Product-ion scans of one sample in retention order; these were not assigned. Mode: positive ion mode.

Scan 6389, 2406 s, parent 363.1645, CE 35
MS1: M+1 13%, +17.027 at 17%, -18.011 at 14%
183.0182 9
200.8970 6
327.1882 3
345.1170 100

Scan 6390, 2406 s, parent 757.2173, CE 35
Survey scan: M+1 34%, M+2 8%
301.1604 7
463.2777 50
595.3073 21
625.2939 100
739.3751 3

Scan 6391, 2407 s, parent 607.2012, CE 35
189.0497 3
213.0344 4
223.0380 7
231.0366 23
248.9577 10
265.1935 6
289.1391 5
307.2499 4
325.2830 3
342.8643 3
357.1746 5
367.2269 3
374.8917 32
393.1460 50
410.2155 14
411.0099 100
428.7397 28
431.3451 6
554.9519 2
560.9048 8
562.4206 3
563.5845 2
571.3501 3
572.2481 3
578.4526 4
589.3353 13
590.2437 18
590.9530 24

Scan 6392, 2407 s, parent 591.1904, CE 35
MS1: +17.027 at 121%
308.3389 48
325.2415 19
393.2708 20
411.1443 40
412.9391 21
415.2776 74
429.1368 29
459.2639 40
469.3970 16
475.3348 44
480.0721 26
525.9364 38
526.6935 16
527.5162 18
528.2812 16
535.3848 15
541.6728 18
545.5170 29
546.2991 34
551.8781 24
554.4005 51
555.2354 41
559.4030 20
561.5195 16
572.4087 98
573.2932 100
576.3820 44
581.6428 38

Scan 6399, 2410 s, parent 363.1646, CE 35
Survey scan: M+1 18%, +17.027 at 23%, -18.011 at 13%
182.9915 9
200.8736 5
327.2495 3
345.1316 100

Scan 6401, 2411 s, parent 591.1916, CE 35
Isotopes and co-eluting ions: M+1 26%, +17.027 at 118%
247.1867 19
265.2996 11
308.1932 71
341.2477 16
342.2827 22
361.3621 15
393.0474 42
415.3005 66
428.3234 34
438.3447 11
458.4402 33
459.0858 13
461.3574 17
467.2711 24
468.4196 16
500.4903 12
501.9437 17
510.1578 11
516.0324 11
517.0191 14
529.1477 17
545.2819 16
546.2828 23
553.4784 12
555.3778 19
572.3571 100
573.2268 49
575.0797 15

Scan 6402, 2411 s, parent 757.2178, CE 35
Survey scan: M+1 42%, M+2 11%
301.0735 12
463.2463 52
577.2407 3
595.3112 26
625.2051 100
738.5960 2
739.4456 3

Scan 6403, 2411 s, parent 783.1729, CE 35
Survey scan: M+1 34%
287.1971 32
329.2167 4
449.0855 4
499.1391 2
517.1130 6
535.2784 100
559.1108 2
577.2808 5
747.0979 2
764.6933 3
765.3882 3

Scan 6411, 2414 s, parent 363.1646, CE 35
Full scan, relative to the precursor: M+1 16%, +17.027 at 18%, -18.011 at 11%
182.8965 10
200.9488 5
327.2723 3
345.1269 100

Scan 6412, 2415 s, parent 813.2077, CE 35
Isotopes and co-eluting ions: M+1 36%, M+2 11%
271.0887 73
433.2324 86
475.2582 3
519.2014 18
565.2404 4
595.2051 12
637.2924 9
651.3163 10
663.1995 3
681.2769 100
727.2266 11

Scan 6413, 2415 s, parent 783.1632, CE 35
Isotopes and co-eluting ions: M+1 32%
287.1983 38
329.0996 7
517.2861 8
535.2022 100
559.2663 3
577.1639 5
765.3137 3

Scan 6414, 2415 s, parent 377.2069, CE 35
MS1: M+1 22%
234.1099 100
303.1993 62

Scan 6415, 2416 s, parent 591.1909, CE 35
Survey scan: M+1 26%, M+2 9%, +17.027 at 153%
191.1544 7
230.8797 8
247.1500 33
308.2310 100
309.2048 27
310.2717 9
323.1065 7
343.3129 11
353.3325 15
372.1397 9
384.0989 15
411.2720 14
415.2908 71
428.2396 13
429.3604 10
461.2913 8
501.4662 14
519.0536 18
520.6844 8
545.1047 10
546.7212 37
547.4468 7
554.3771 18
555.2612 39
560.9594 14
572.4067 49
573.3128 80
576.7455 14

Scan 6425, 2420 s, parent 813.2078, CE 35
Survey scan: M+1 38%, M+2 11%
271.0818 75
433.2216 90
475.3049 2
519.2520 13
565.3498 6
595.1469 13
637.2436 6
651.2666 7
663.1639 3
681.2114 100
727.3252 11
769.3920 3
795.1508 2

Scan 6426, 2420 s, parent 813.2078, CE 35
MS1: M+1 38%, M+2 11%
271.0867 73
272.1219 9
433.1938 89
434.2701 17
519.1934 11
520.2167 3
565.3502 4
595.2291 12
596.3381 3
637.3275 7
651.1888 7
652.3384 3
663.2591 4
681.2515 100
682.3168 26
727.2073 12
728.3083 3
795.3233 3

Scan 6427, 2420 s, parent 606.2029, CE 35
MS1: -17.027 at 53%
202.9807 12
212.9690 7
230.1753 6
231.1019 43
248.7839 12
253.1215 7
278.2341 5
357.1505 9
373.1214 6
375.0159 29
391.0917 26
392.3398 42
393.1144 100
408.9687 41
410.2651 12
411.0200 100
426.7015 20
440.2535 15
458.2599 15
473.4426 26
476.3506 7
491.3430 20
562.5213 11
569.3006 19
570.4646 11
587.2612 49
588.4018 69
589.3199 42

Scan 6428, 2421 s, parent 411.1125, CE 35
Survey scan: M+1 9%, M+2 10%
127.0239 4
129.9898 4
203.0349 100
204.0454 31
231.0490 11
249.0305 14
261.0929 2
287.1540 5
307.2821 16
313.3720 2
325.2704 3
349.2183 3
364.9564 5
367.2298 3
375.0226 12
381.1746 2
383.1772 3
393.2868 47
402.0469 8

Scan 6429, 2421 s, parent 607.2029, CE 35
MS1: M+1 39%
231.0043 36
232.0372 10
248.9684 20
249.7390 9
253.0808 8
342.7936 15
374.7995 37
376.0140 13
392.3365 27
393.1651 48
393.9850 31
408.7739 21
409.7632 24
410.8456 100
411.9083 48
412.9451 11
427.1366 25
427.9465 21
429.1544 8
431.2650 16
445.3196 10
446.3317 8
474.3912 13
492.3220 19
571.6577 17
572.6917 12
589.4296 64
590.3856 75

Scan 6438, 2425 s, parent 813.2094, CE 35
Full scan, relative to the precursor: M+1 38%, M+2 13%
271.1505 70
433.1703 88
519.2068 11
565.3194 13
595.1550 11
637.1944 8
651.2885 8
663.2711 4
681.2066 100
727.2249 11
795.4594 2

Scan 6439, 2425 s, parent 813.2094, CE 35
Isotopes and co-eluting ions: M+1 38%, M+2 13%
271.0932 69
272.1799 7
317.2139 2
433.1976 92
434.2116 13
519.1832 10
565.2591 17
595.1862 12
596.2900 3
637.2436 8
651.1972 8
663.2789 3
681.1987 100
682.2784 20
727.1889 11
728.1749 3
795.2272 3

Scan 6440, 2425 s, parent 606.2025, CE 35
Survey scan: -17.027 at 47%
203.0640 4
213.0032 11
230.9440 41
248.9195 18
269.0867 5
271.1245 5
355.2693 6
357.1624 10
373.0784 5
374.3785 5
375.1063 27
391.0982 15
392.3134 16
393.0307 74
408.2071 12
409.0344 44
410.8852 100
426.2930 11
427.0690 15
440.4745 5
473.3118 6
482.1810 4
562.5150 5
569.2592 16
571.1431 7
587.3217 23
588.6513 49
589.5074 4

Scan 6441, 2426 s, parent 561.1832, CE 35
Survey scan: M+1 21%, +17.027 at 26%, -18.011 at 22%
263.3050 12
308.2858 13
310.2990 15
334.3215 17
385.2271 17
386.9973 15
398.2036 11
399.2750 22
417.1920 11
420.2771 16
428.2604 18
431.2162 30
432.2745 13
458.2396 15
472.7298 12
474.0346 11
485.2029 15
486.2052 10
498.4884 14
499.3528 15
500.8704 17
515.2808 23
524.1190 27
525.2648 72
538.6011 14
542.4000 33
543.2544 100
544.2600 16

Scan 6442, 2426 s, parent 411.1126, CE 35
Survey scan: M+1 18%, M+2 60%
203.0592 100
204.0913 26
231.0613 16
241.1146 2
249.0783 19
287.1365 2
307.0427 9
323.3828 3
325.3891 3
345.7243 2
349.3796 3
350.9910 4
356.9981 6
367.3785 4
375.1741 8
393.2772 43
394.2547 3
401.9861 5

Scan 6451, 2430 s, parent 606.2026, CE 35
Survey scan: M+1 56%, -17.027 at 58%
203.0826 6
212.8880 10
230.9173 30
241.0693 3
248.9038 15
253.1579 4
269.2420 4
347.2547 2
355.2940 4
357.0351 8
373.2075 9
374.2394 4
375.0978 22
391.1516 20
392.9604 84
408.2541 5
408.9888 29
410.8514 100
426.2912 7
426.9639 19
428.1840 3
467.3577 2
482.2249 3
569.4826 7
570.8159 7
573.9971 3
587.2449 23
588.6475 45

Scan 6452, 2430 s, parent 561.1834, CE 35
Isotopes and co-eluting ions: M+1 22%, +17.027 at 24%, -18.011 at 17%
200.9960 15
267.2566 16
283.2474 14
301.2391 13
313.1611 13
337.8157 14
353.1194 15
363.3271 16
383.3406 13
385.2520 14
398.3134 32
399.1855 55
426.2365 16
430.2772 23
432.2582 16
481.3604 17
486.2943 14
491.8684 15
494.9284 21
499.3411 20
504.3410 22
513.2847 20
515.1773 19
517.4127 32
525.2725 52
542.6365 94
543.4780 100
551.4991 31

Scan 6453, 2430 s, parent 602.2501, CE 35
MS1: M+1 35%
181.0703 3
239.2308 4
257.0839 6
274.2566 3
275.2930 4
310.2029 23
359.3046 2
386.1523 3
419.3851 10
436.3397 4
437.3093 24
454.3218 6
455.2503 9
472.1699 2
473.3264 5
491.5063 2
548.3220 17
565.7233 4
566.4016 94
584.0961 100

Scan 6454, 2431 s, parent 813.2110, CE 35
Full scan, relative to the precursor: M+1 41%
271.0878 78
272.1118 12
317.2238 5
359.2127 2
433.1611 94
434.1996 28
519.1665 8
520.2634 3
547.1861 2
548.2457 3
565.2198 27
566.2116 16
595.2195 12
596.2277 3
637.2497 9
638.2350 4
651.2206 8
652.3687 2
663.2495 2
681.2256 100
682.2885 46
727.1259 11
728.3161 4
795.1176 3

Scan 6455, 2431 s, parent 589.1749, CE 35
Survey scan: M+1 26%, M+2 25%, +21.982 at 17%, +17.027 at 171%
233.1687 8
253.2279 7
276.1796 15
278.8843 7
295.2300 7
325.2393 7
341.2574 32
347.0865 9
395.2054 13
409.3230 7
413.3019 10
426.5060 7
427.2715 10
455.2366 10
457.3417 10
460.5031 14
486.1514 7
508.8594 10
528.6603 18
544.4156 8
545.3558 15
551.9503 19
553.1409 20
566.1280 7
570.0908 22
571.1951 100
577.1508 9
579.5906 21

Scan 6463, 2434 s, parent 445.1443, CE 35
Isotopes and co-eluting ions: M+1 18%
161.1002 5
193.0492 17
253.0663 100

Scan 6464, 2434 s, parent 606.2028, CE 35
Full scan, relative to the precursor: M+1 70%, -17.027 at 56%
203.1315 4
212.9518 5
230.9053 39
231.9648 3
248.9252 15
340.9366 7
355.3094 4
357.0712 6
373.2363 7
374.9896 27
391.1813 14
392.8409 80
393.9935 11
408.9434 40
410.3253 21
410.9452 100
411.9918 10
426.8101 34
428.0391 5
431.3045 7
459.2658 4
467.2469 3
531.2762 4
570.4473 5
588.1236 13
588.8422 51
589.8010 13
597.5407 8

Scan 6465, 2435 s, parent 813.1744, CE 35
271.0698 43
317.1910 24
359.1992 5
433.1816 40
479.1022 3
519.1921 5
547.2256 7
565.2226 100
589.2707 2
595.2463 5
607.2463 5
637.3859 2
651.2164 11
681.2180 43
727.3331 5
777.0521 3
795.0836 9

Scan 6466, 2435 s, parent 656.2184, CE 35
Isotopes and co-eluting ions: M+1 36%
191.2334 17
257.0276 32
293.0789 19
326.3308 16
373.2789 17
379.3173 47
387.0800 15
396.4560 19
449.1214 20
476.2352 36
479.2329 15
514.2488 19
518.2277 19
521.1110 13
540.5002 28
571.6419 19
573.1085 80
584.7851 14
590.4695 23
591.1126 32
594.4231 42
609.9846 14
612.3097 20
621.3900 29
637.2277 100
638.1626 88
641.8636 35
646.9926 14

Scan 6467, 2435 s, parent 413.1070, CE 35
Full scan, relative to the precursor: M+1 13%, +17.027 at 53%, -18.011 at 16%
189.1483 2
233.1824 4
251.2419 10
271.0614 3
272.1875 2
283.2390 3
288.9512 4
291.1312 4
307.3347 3
310.1300 3
311.0227 2
322.0739 2
323.3370 6
325.1593 4
351.2393 3
359.1418 2
367.3225 4
368.4238 4
377.2964 9
389.7837 2
390.9727 3
394.3412 39
395.1266 100
396.0789 3
403.7024 4
404.3070 6

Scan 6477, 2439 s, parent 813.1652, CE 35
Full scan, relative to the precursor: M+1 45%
271.1073 21
285.2159 3
317.1556 19
359.0974 7
433.2198 22
479.2433 3
547.2653 12
565.1750 100
589.2560 3
595.2659 4
607.1481 5
651.3059 3
681.2247 21
727.2043 5
777.2756 2
795.2972 8

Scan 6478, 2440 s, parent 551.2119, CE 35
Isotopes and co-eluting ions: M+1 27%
191.0423 11
193.1485 8
240.1077 5
249.0238 7
338.9590 9
353.1816 99
371.0885 37
388.2618 13
389.2051 5
401.2884 5
403.7626 6
419.3680 10
422.5129 11
430.3423 7
451.2099 5
458.0709 9
461.3500 5
476.5756 9
477.8560 7
482.5707 5
488.9030 10
491.0015 5
506.3011 5
515.2848 23
519.3469 18
523.5040 7
532.3047 15
533.1951 100

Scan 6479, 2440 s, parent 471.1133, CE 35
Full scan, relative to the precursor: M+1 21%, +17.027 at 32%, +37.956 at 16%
222.9996 100
230.8636 3
309.1511 2
426.7210 3
427.4044 13
435.3212 2
452.3349 4
453.3050 4

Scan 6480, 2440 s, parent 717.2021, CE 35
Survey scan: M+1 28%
245.9316 12
272.0908 9
315.0787 11
364.9868 17
389.3441 10
464.3314 10
476.4606 10
481.5398 22
482.1486 11
488.1827 11
535.5552 12
551.5216 13
555.0602 11
567.4290 13
584.4809 18
629.1266 32
630.7150 17
640.1706 33
640.8778 100
643.2626 14
644.7036 32
656.6972 36
664.9473 13
672.5178 11
677.5018 18
680.4796 26
698.3123 31
699.4150 70

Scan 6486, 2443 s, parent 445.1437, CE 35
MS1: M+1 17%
161.0142 5
193.1465 17
253.0876 100
427.3025 2

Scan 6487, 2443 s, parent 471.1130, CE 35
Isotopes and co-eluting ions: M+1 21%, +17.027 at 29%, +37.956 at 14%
223.0432 100
231.0291 3
385.2834 2
427.3257 21
434.9765 7
452.2967 6
453.2499 9

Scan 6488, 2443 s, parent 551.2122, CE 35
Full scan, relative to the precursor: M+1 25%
191.1599 5
203.2447 9
219.2423 7
247.0792 7
324.3631 6
339.2039 9
353.2786 100
359.3542 7
371.2284 8
375.3187 7
388.3600 6
419.4410 13
428.3497 8
438.2451 5
464.7416 5
486.3394 6
491.2078 6
492.7103 6
505.1784 7
514.8621 10
515.6296 9
517.2057 6
519.3379 11
521.3776 6
523.4628 9
532.7395 50
533.5164 68
542.0269 20

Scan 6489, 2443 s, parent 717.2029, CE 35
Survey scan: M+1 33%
304.2169 13
312.1878 11
315.1273 12
322.1750 14
404.1802 10
474.0735 11
507.5898 20
514.5528 11
532.5665 45
533.2194 24
555.4833 13
578.0711 10
581.0226 25
584.8533 13
634.5986 29
640.7214 100
655.4523 13
656.6276 33
659.6078 16
662.9283 62
667.2673 12
670.8826 11
673.5304 24
681.2372 27
687.9578 30
698.2427 30
699.3694 40
709.2631 11

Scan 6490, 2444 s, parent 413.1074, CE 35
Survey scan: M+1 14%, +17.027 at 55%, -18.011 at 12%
146.9383 5
203.1453 3
205.2239 3
211.2082 3
233.1224 6
251.1010 16
271.2112 2
283.0531 2
289.1727 4
300.2307 3
301.1909 2
310.2236 8
312.3062 2
325.0833 4
330.7828 2
349.0354 2
351.2002 5
353.0827 2
359.0389 3
366.4223 3
368.3864 3
376.0725 5
377.0973 15
394.4271 38
395.1827 100
398.4480 3
403.4347 6
404.3432 5

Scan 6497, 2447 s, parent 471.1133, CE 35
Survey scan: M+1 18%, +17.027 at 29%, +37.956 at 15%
223.1365 100
231.0263 3
309.2932 2
339.2685 3
385.1182 3
427.3864 21
435.1028 3
452.3604 6
453.3121 4

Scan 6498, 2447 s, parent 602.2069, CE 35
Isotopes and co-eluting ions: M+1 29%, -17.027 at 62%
223.2772 6
247.1417 10
265.1310 6
274.0684 5
310.2369 7
345.2119 9
363.2026 6
365.3362 5
405.2910 9
421.2149 10
423.0347 15
437.4456 10
444.4828 7
454.7366 11
455.4163 7
472.2125 7
473.2938 18
509.2537 6
527.1285 5
550.0858 5
557.5313 5
558.6596 10
565.7806 9
566.4714 45
568.3795 5
576.1827 5
583.4320 30
584.3811 100

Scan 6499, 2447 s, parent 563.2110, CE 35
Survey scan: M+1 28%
169.2095 7
201.1731 9
315.1133 16
337.3412 15
355.0111 71
370.1383 6
396.4424 7
400.2837 12
401.2490 21
416.2822 29
417.6764 8
433.2312 12
434.1668 14
445.2300 10
446.9811 7
459.2205 7
474.3823 6
488.1490 10
499.1158 26
501.1646 17
517.1971 23
519.6586 6
526.3325 8
527.3801 20
543.1005 9
544.2266 35
545.2134 100
554.6224 11

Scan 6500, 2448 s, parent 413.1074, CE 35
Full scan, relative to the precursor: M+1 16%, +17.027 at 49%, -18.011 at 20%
146.9715 3
202.9651 2
211.1939 4
248.8472 2
251.1983 19
271.1896 3
281.3499 2
288.8137 2
290.9551 3
300.1982 5
301.1485 5
310.2335 10
325.1205 10
351.2735 6
359.1041 5
366.1910 3
367.1161 15
377.1468 15
385.1160 4
390.4248 3
394.3895 38
395.2315 100
399.0149 3
400.3686 2
403.7513 10
404.4156 3

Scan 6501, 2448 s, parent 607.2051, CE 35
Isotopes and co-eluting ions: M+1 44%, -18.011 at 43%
246.9697 9
249.0908 24
310.3003 12
325.2004 14
329.2446 9
392.2798 20
393.2025 21
408.2855 8
409.1442 9
410.2605 21
411.0608 44
431.2527 24
440.4999 13
441.4521 16
444.3983 13
445.3845 100
459.0461 38
467.1488 37
477.3907 17
541.3921 10
547.3813 17
562.5139 14
570.1871 17
571.3023 13
576.0930 12
588.3835 93
589.3246 69
598.6318 9

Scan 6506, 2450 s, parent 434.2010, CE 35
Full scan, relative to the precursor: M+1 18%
127.0208 4
132.9471 17
145.0636 7
147.1099 7
150.1326 8
162.9673 8
171.0512 9
189.0311 28
201.1178 22
207.0104 9
219.1188 25
240.9840 19
254.8327 79
258.2170 23
258.9809 53
277.0608 9
284.9296 98
293.2755 5
295.1037 100
302.2039 14
311.2771 5
353.2769 6
391.2683 4
397.2300 5
398.1789 4
415.1365 18
416.3708 29
417.2294 6

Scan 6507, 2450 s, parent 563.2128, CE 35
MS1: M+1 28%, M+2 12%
325.0421 8
350.3175 11
355.2437 57
387.2689 12
396.3306 13
400.4861 35
406.0558 15
416.3157 9
418.6785 11
423.4396 14
424.7202 9
431.3224 14
433.3616 39
439.1243 9
490.8837 9
501.3017 13
514.5390 11
517.1581 62
518.2651 22
526.5956 13
527.3001 31
528.5030 9
533.1564 11
534.4136 14
544.5982 45
545.3282 100
553.5897 37
554.6731 29

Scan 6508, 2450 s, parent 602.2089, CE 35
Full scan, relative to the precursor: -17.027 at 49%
223.0889 6
246.9908 5
274.0517 6
308.1766 5
345.2473 4
387.1285 12
404.1288 5
405.1968 31
420.3680 8
422.8308 24
454.2769 7
455.2474 21
469.2418 5
472.8547 9
473.4728 7
516.2536 5
527.5717 7
535.3079 10
536.1938 11
548.5266 6
555.8044 10
557.3540 6
558.7889 9
566.3947 31
583.2675 22
584.3930 100
586.3893 13
590.2114 5

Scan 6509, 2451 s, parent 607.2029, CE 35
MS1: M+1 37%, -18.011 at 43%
248.7691 5
279.1342 7
325.3071 13
340.9250 15
392.3439 14
409.0316 9
410.9354 14
423.4989 8
424.2696 5
427.1237 16
431.2935 13
435.1213 5
441.3868 28
444.3883 9
445.3839 100
459.2725 14
467.2789 12
477.1493 12
489.3535 5
503.4682 5
561.1556 10
563.1873 11
570.3792 23
571.4168 19
572.4551 5
577.3517 6
588.2516 84
589.2744 40

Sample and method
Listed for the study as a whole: Petroselinum crispum, blank sample
Acquired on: LTQ-FT (Thermo Fisher Scientific)
Sample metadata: tissue: root; treatment: cultivation shelf grown, 34S labeled; organism: Petroselinum crispum; cultivar: Paramount
Study: LC-MS analysis of parsley
